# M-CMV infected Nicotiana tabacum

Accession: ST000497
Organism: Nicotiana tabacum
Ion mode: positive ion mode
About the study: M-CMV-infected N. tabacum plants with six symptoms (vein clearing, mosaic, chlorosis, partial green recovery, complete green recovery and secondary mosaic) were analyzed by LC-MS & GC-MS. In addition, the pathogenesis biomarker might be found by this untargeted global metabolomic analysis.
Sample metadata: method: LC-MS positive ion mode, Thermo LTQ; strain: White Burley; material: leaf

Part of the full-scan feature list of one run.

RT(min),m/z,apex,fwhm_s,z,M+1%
1.69,333.3,1.1e4,3,-,-
1.70,365.5,2.1e4,4,-,-
1.71,366.1,5.8e4,2,1,28
1.71,211.0,4.1e4,2,-,-
1.71,238.0,3.2e4,2,-,-
1.71,100.0,1.5e4,21,-,-
1.71,239.1,1.1e4,13,-,-
1.72,322.3,3.2e4,2,1,36
1.72,374.1,1.1e4,3,-,-
1.73,538.3,3.0e4,2,1,23
1.73,358.2,2.9e4,1,-,-
1.75,200.1,3.2e4,4,-,-
1.75,383.2,2.3e4,2,1,17
1.76,287.2,5.3e4,4,-,-
1.76,105.1,4.6e4,22,-,-
1.76,443.3,3.5e4,2,1,30
1.76,789.6,1.3e4,2,1,52
1.76,243.2,2.9e4,2,-,-
1.76,262.2,2.6e4,2,-,-
1.76,352.1,1.7e4,3,-,-
1.76,316.2,1.2e4,3,-,-
1.76,485.5,1.1e4,2,1,42
1.77,275.2,4.3e4,2,1,26
1.77,209.2,3.7e4,2,-,-
1.77,286.3,2.2e4,3,-,-
1.77,527.2,1.3e4,4,-,-
1.79,236.3,2.7e4,4,-,-
1.79,318.1,1.3e4,3,-,-
1.79,128.1,2.0e4,2,-,-
1.79,455.5,1.1e4,3,1,43
1.81,184.2,6.2e4,2,-,-
1.81,281.2,3.0e4,2,-,-
1.81,114.0,2.4e4,7,-,-
1.81,235.3,1.8e4,6,-,-
1.81,319.1,1.1e4,4,-,-
1.81,439.1,4.1e4,2,1,27
1.81,242.1,4.0e4,3,-,-
1.81,460.9,2.4e4,3,-,-
1.81,318.9,1.6e4,3,-,-
1.82,295.4,2.1e4,4,-,-
1.82,291.2,2.1e4,2,-,-
1.82,190.1,1.7e4,11,-,-
1.82,324.2,1.1e4,11,-,-
1.83,335.3,1.1e4,2,-,-
1.84,232.0,1.3e4,9,-,-
1.84,201.0,3.4e4,3,-,-
1.84,374.2,1.9e4,2,-,-
1.86,627.6,3.3e4,2,1,25
1.86,80.2,1.4e4,11,-,-
1.87,187.1,2.2e4,22,-,-
1.87,364.0,2.9e4,2,1,36
1.88,298.1,2.6e4,2,-,-
1.88,235.1,1.5e4,4,-,-
1.88,322.4,1.0e4,2,-,-
1.89,302.3,5.2e4,2,-,-
1.89,303.3,3.5e4,2,-,-
1.90,247.1,4.6e4,2,1,20
1.90,305.1,3.4e4,3,-,-
1.90,246.1,2.8e4,2,-,-
1.90,257.0,2.7e4,3,-,-
1.90,400.3,2.6e4,2,-,-
1.90,451.1,2.3e4,2,-,-
1.90,563.7,1.9e4,3,-,-
1.90,538.4,1.7e4,2,1,24
1.90,233.2,1.6e4,11,-,-
1.90,745.4,1.6e4,2,1,14
1.90,461.7,1.6e4,2,-,-
1.90,368.2,1.5e4,2,-,-
1.90,369.1,1.5e4,2,-,-
1.90,742.1,1.4e4,2,-,-
1.90,450.1,1.4e4,2,-,-
1.90,486.5,1.4e4,2,-,-
1.90,446.2,1.3e4,3,-,-
1.90,319.2,1.3e4,3,-,-
1.90,574.6,1.2e4,2,1,48
1.90,447.3,1.1e4,2,-,-
1.90,393.4,1.0e4,2,1,41
1.90,170.1,5.1e4,2,-,-
1.90,194.1,4.1e4,4,-,-
1.90,244.0,3.2e4,2,-,-
1.90,485.5,2.4e4,2,-,-
1.90,521.4,2.4e4,2,-,-
1.90,245.2,1.9e4,3,-,-
1.90,258.0,1.7e4,3,-,-
1.90,367.3,1.1e4,2,-,-
1.91,251.2,1.6e4,2,-,-
1.91,443.1,1.2e4,2,-,-
1.91,339.0,4.6e4,2,-,-
1.91,338.1,3.5e4,2,-,-
1.91,165.0,2.6e4,43,-,-
1.91,336.0,2.4e4,2,-,-
1.91,341.2,1.0e4,3,-,-
1.92,352.9,3.0e4,3,1,30
1.92,250.0,2.2e4,2,-,-
1.92,556.1,1.6e4,2,1,34
1.92,430.1,1.5e4,3,-,-
1.92,431.2,1.4e4,2,-,-
1.92,269.8,1.2e4,3,-,-
1.93,297.0,2.6e4,2,-,-
1.93,120.1,2.4e4,5,-,-
1.93,238.2,1.9e4,3,-,-
1.93,432.1,1.9e4,2,1,24
1.93,418.1,1.3e4,2,-,-
1.93,392.1,1.1e4,4,-,-
1.94,100.0,4.9e4,2,-,-
1.94,295.6,3.0e4,3,-,-
1.94,270.1,2.8e4,2,-,-
1.94,284.1,2.6e4,3,1,31
1.94,289.3,2.0e4,3,-,-
1.94,298.1,1.7e4,2,-,-
1.96,449.2,1.9e4,3,-,-
1.96,219.1,2.0e4,3,-,-
1.96,237.0,1.3e4,12,-,-
1.96,232.1,1.1e4,5,-,-
1.97,419.3,2.1e4,3,-,-
1.97,236.0,1.7e4,20,-,-
1.98,361.3,3.3e4,2,1,28
1.98,138.1,2.7e4,2,-,-
1.98,242.1,1.5e4,3,-,-
1.98,408.1,1.7e4,3,-,-
1.98,256.1,1.4e4,6,-,-
1.99,206.0,4.3e4,4,-,-
1.99,228.1,1.6e4,3,-,-
1.99,154.0,1.4e4,4,-,-
1.99,266.1,1.4e4,8,-,-
1.99,292.1,1.2e4,2,-,-
1.99,407.5,1.1e4,3,-,-
1.99,260.3,1.1e4,4,-,-
2.00,334.2,4.4e4,2,-,-
2.00,90.3,3.0e4,9,-,-
2.00,339.2,1.2e4,2,-,-
2.01,257.1,1.2e4,3,-,-
2.01,182.1,5.4e4,6,-,-
2.01,224.1,1.8e4,15,-,-
2.01,80.2,1.4e4,7,-,-
2.01,385.0,1.1e4,4,-,-
2.02,353.2,1.7e4,2,1,32
2.02,347.3,1.2e4,4,-,-
2.03,309.3,1.8e4,2,-,-
2.03,473.1,1.7e4,2,1,32
2.04,85.1,2.8e4,20,-,-
2.04,217.1,2.5e4,8,-,-
2.04,461.9,1.2e4,4,-,-
2.05,449.4,1.8e4,2,1,25
2.05,248.1,1.1e4,4,-,-
2.06,179.3,2.7e4,5,-,-
2.06,189.1,1.8e4,5,-,-
2.06,268.1,1.2e4,2,-,-
2.07,175.1,2.9e4,2,-,-
2.07,335.1,1.6e4,2,-,-
2.07,422.2,1.4e4,3,1,39
2.07,306.2,1.2e4,5,-,-
2.07,158.1,2.0e4,5,-,-
2.07,390.7,1.4e4,3,-,-
2.07,140.1,1.3e4,3,-,-
2.07,346.3,1.1e4,2,-,-
2.08,218.1,2.3e4,3,-,-
2.09,461.1,2.5e4,3,-,-
2.09,261.2,1.1e4,4,-,-
2.10,462.1,2.3e4,2,-,-
2.10,319.2,2.0e4,2,1,33
2.10,238.1,1.8e4,2,-,-
2.10,341.1,1.7e4,2,-,-
2.10,293.2,2.3e4,2,-,-
2.10,310.1,1.5e4,8,-,-
2.10,355.1,1.5e4,2,-,-
2.10,440.9,1.2e4,2,1,45
2.11,278.3,2.7e4,3,-,-
2.12,385.2,4.0e4,2,-,-
2.12,384.3,2.4e4,2,-,-
2.13,257.1,4.4e4,2,-,-
2.13,295.9,4.3e4,7,-,-
2.14,166.1,6.1e4,3,-,-
2.14,235.2,2.9e4,3,-,-
2.14,359.2,2.6e4,2,1,22
2.14,332.2,2.4e4,2,-,-
2.15,364.3,2.2e4,2,1,22
2.15,286.4,1.9e4,3,-,-
2.15,342.0,1.1e4,3,-,-
2.15,370.1,4.3e4,2,-,-
2.15,212.1,3.8e4,2,-,-
2.15,234.1,2.9e4,14,-,-
2.15,355.0,2.8e4,2,1,31
2.15,228.2,1.5e4,3,-,-
2.15,247.2,1.3e4,3,-,-
2.15,284.2,1.2e4,2,-,-
2.16,371.2,2.2e4,2,-,-
2.16,160.1,1.8e4,43,-,-
2.18,173.1,3.3e4,2,-,-
2.18,253.1,1.4e4,4,-,-
2.18,219.1,1.2e4,7,-,-
2.20,146.1,2.6e4,6,-,-
2.21,324.1,1.1e4,21,-,-
2.21,177.1,1.6e4,3,-,-
2.22,158.1,2.7e4,3,-,-
2.22,599.6,2.4e4,3,-,-
2.22,483.2,1.2e4,2,1,45
2.23,298.1,4.1e4,2,1,25
2.23,303.5,3.3e4,2,-,-
2.23,438.3,1.9e4,3,-,-
2.23,245.2,1.5e4,3,-,-
2.23,330.2,1.2e4,2,-,-
2.23,353.1,1.1e4,3,-,-
2.24,306.3,2.3e4,2,-,-
2.24,439.2,1.6e4,3,-,-
2.24,370.1,2.1e4,2,-,-
2.24,323.0,1.6e4,3,-,-
2.25,441.1,4.5e4,3,1,23
2.25,82.4,4.4e4,2,-,-
2.25,392.3,3.7e4,2,-,-
2.25,681.3,2.6e4,2,1,69
2.25,515.3,2.5e4,2,1,34
2.25,435.1,1.6e4,2,-,-
2.25,520.2,1.0e4,3,-,-
2.25,423.1,1.0e4,3,-,-
2.26,488.1,5.9e4,2,1,35
2.26,487.4,3.7e4,2,-,-
2.26,307.2,2.7e4,4,-,-
2.26,554.1,2.6e4,3,-,-
2.26,283.0,2.4e4,3,-,-
2.26,440.4,2.1e4,3,-,-
2.26,294.0,2.1e4,4,-,-
2.26,889.3,2.0e4,2,-,-
2.26,803.0,1.6e4,1,-,-
2.26,647.2,1.6e4,2,-,-
2.26,518.3,1.5e4,2,-,-
2.26,517.5,1.5e4,2,-,-
2.26,282.1,1.3e4,3,-,-
2.26,269.2,1.3e4,3,-,-
2.26,519.2,1.1e4,5,-,-
2.26,680.4,1.1e4,2,-,-
2.26,208.2,6.2e4,3,-,-
2.26,417.2,4.7e4,2,-,-
2.26,340.9,1.9e4,2,-,-
2.26,293.0,1.6e4,2,-,-
2.26,416.3,1.5e4,2,-,-
2.27,414.1,4.1e4,2,-,-
2.27,413.3,1.6e4,2,-,-
2.27,746.2,1.9e4,1,-,-
2.28,409.0,2.4e4,3,1,42
2.28,385.3,1.1e4,3,-,-
2.29,289.1,2.2e4,2,-,-
2.29,227.1,2.0e4,2,-,-
2.29,299.2,1.1e4,3,-,-
2.29,276.3,1.1e4,1,-,-
2.29,262.2,1.0e4,4,-,-
2.30,284.1,5.7e4,2,1,22
2.30,152.1,4.7e4,32,-,-
2.30,298.2,3.2e4,3,-,-
2.30,366.2,1.2e4,4,-,-
2.30,338.2,1.1e4,2,-,-
2.30,265.2,1.4e4,3,-,-
2.31,264.0,1.4e4,5,-,-
2.31,308.1,1.0e4,4,-,-
2.33,441.9,4.1e4,2,-,-
2.33,442.7,2.1e4,2,-,-
2.33,303.5,1.8e4,10,-,-
2.33,456.2,1.7e4,1,1,33
2.33,550.5,2.4e4,3,1,39
2.35,351.5,2.3e4,2,-,-
2.35,238.1,1.7e4,3,-,-
2.35,341.9,1.7e4,3,-,-
2.35,473.1,1.6e4,3,1,48
2.35,177.1,1.5e4,14,-,-
2.35,392.3,5.5e4,2,1,24
2.35,342.2,3.7e4,2,1,19
2.35,599.6,3.5e4,2,1,35
2.35,352.1,2.4e4,2,-,-
2.35,407.8,1.8e4,2,-,-
2.35,294.9,1.5e4,2,-,-
2.35,347.2,1.2e4,3,-,-
2.35,354.2,1.2e4,2,-,-
2.36,312.1,1.2e4,5,-,-
2.37,176.1,2.9e4,4,-,-
2.37,323.2,2.8e4,3,-,-
2.38,519.2,1.1e4,2,-,-
2.38,231.2,2.1e4,2,-,-
2.38,324.2,1.6e4,4,-,-
2.38,108.0,1.6e4,86,-,-
2.39,138.1,2.8e4,2,-,-
2.39,322.2,1.3e4,2,-,-
2.40,195.1,5.5e4,16,-,-
2.40,224.1,1.5e4,23,-,-
2.41,190.1,4.6e4,2,-,-
2.41,235.0,1.2e4,4,-,-
2.42,174.1,3.3e4,3,-,-
2.42,482.5,3.2e4,2,1,25
2.42,294.2,1.2e4,3,-,-
2.42,353.2,1.2e4,4,-,-
2.42,502.1,1.5e4,2,-,-
2.42,273.2,1.3e4,2,-,-
2.42,340.2,1.0e4,4,-,-
2.43,442.0,4.5e4,2,1,11
2.43,265.4,1.3e4,3,-,-
2.45,374.1,1.3e4,3,-,-
2.46,94.2,3.4e4,24,-,-
2.46,189.1,2.3e4,6,-,-
2.46,80.2,1.5e4,22,-,-
2.46,446.1,1.4e4,15,-,-
2.47,389.6,3.0e4,9,-,-
2.47,173.1,1.6e4,22,-,-
2.48,371.3,4.4e4,2,-,-
2.48,377.3,3.5e4,2,1,23
2.48,292.4,3.0e4,9,1,19
2.48,583.7,2.1e4,8,1,35
2.48,308.2,4.0e4,2,-,-
2.48,295.9,3.5e4,5,-,-
2.48,184.1,2.6e4,22,-,-
2.48,310.2,1.7e4,5,-,-
2.48,242.2,1.7e4,5,-,-
2.48,309.3,1.6e4,10,-,-
2.48,405.5,1.1e4,5,-,-
2.49,389.3,2.2e4,3,-,-
2.49,272.2,1.8e4,2,-,-
2.49,350.6,1.3e4,2,-,-
2.49,685.2,1.2e4,2,-,-
2.50,262.3,5.1e4,2,1,22
2.50,234.1,2.9e4,23,-,-
2.50,416.4,2.1e4,2,-,-
2.50,604.3,1.8e4,5,1,32
2.50,334.4,1.7e4,4,-,-
2.50,330.3,1.4e4,3,-,-
2.51,246.1,1.1e4,22,-,-
2.51,496.4,3.8e4,2,-,-
2.51,497.5,2.7e4,2,1,47
2.52,129.1,2.1e4,22,-,-
2.53,145.1,3.6e4,5,-,-
2.53,392.0,3.1e4,2,1,36
2.53,179.3,2.4e4,15,-,-
2.53,276.1,2.2e4,2,-,-
2.53,227.1,2.1e4,5,-,-
2.53,285.2,1.2e4,4,-,-
2.54,201.0,4.3e4,4,-,-
2.54,370.1,3.0e4,2,-,-
2.54,305.1,2.9e4,17,-,-
2.54,371.3,2.5e4,2,-,-
2.54,372.0,2.4e4,2,-,-
2.54,356.1,2.0e4,2,-,-
2.54,355.1,1.8e4,2,-,-
2.54,314.2,1.6e4,4,-,-
2.54,377.2,1.1e4,2,-,-
2.54,390.4,1.0e4,5,-,-
2.54,281.1,2.0e4,4,-,-
2.54,426.5,1.9e4,4,-,-
2.54,413.2,1.7e4,3,1,36
2.54,268.1,1.2e4,9,-,-
2.55,470.4,2.0e4,2,-,-
2.56,323.1,4.5e4,2,-,-
2.56,92.1,2.5e4,46,-,-
2.56,218.1,2.4e4,7,-,-
2.56,354.4,1.3e4,7,-,-
2.57,232.1,3.3e4,2,-,-
2.57,668.0,1.6e4,2,1,42
2.57,425.8,1.4e4,4,-,-
2.57,433.4,1.4e4,2,-,-
2.57,352.0,1.1e4,3,-,-
2.57,540.5,1.1e4,10,-,-
2.57,124.0,4.7e4,45,-,-
2.57,118.0,4.3e4,23,-,-
2.57,230.1,2.0e4,2,-,-
2.57,578.5,1.4e4,2,-,-
2.60,143.1,2.0e4,31,-,-
2.60,725.3,1.1e4,3,-,-
2.61,355.0,3.6e4,2,-,-
2.61,370.0,3.3e4,2,-,-
2.61,252.1,2.0e4,3,-,-
2.61,256.2,1.1e4,7,-,-
2.62,219.1,6.1e4,2,-,-
2.62,179.1,4.5e4,2,-,-
2.62,213.1,3.4e4,4,-,-
2.62,215.1,2.8e4,2,-,-
2.62,220.1,2.5e4,5,-,-
2.62,288.1,2.1e4,7,-,-
2.62,472.4,1.9e4,2,-,-
2.62,251.1,1.9e4,2,-,-
2.62,403.3,1.8e4,3,-,-
2.62,240.2,1.8e4,3,-,-
2.62,237.0,1.7e4,3,-,-
2.62,229.1,1.6e4,3,-,-
2.62,228.1,1.5e4,2,-,-
2.62,393.2,1.5e4,2,-,-
2.62,86.2,1.3e4,23,-,-
2.62,270.2,1.1e4,4,-,-
2.63,409.3,5.2e4,2,1,26
2.63,221.1,3.6e4,2,-,-
2.63,306.3,2.9e4,2,1,35
2.63,225.1,2.6e4,2,-,-
2.63,290.3,1.6e4,4,-,-
2.63,631.3,1.4e4,2,1,42
2.63,284.1,3.2e4,2,-,-
2.63,545.1,3.1e4,2,1,31
2.63,285.0,1.7e4,1,-,-
2.63,450.2,1.7e4,3,1,43
2.63,289.1,1.2e4,3,-,-
2.63,473.3,1.2e4,3,-,-
2.63,430.1,1.1e4,2,-,-
2.63,265.1,1.1e4,4,-,-
2.64,363.3,3.1e4,4,-,-
2.64,559.0,2.9e4,2,-,-
2.64,427.0,2.8e4,2,-,-
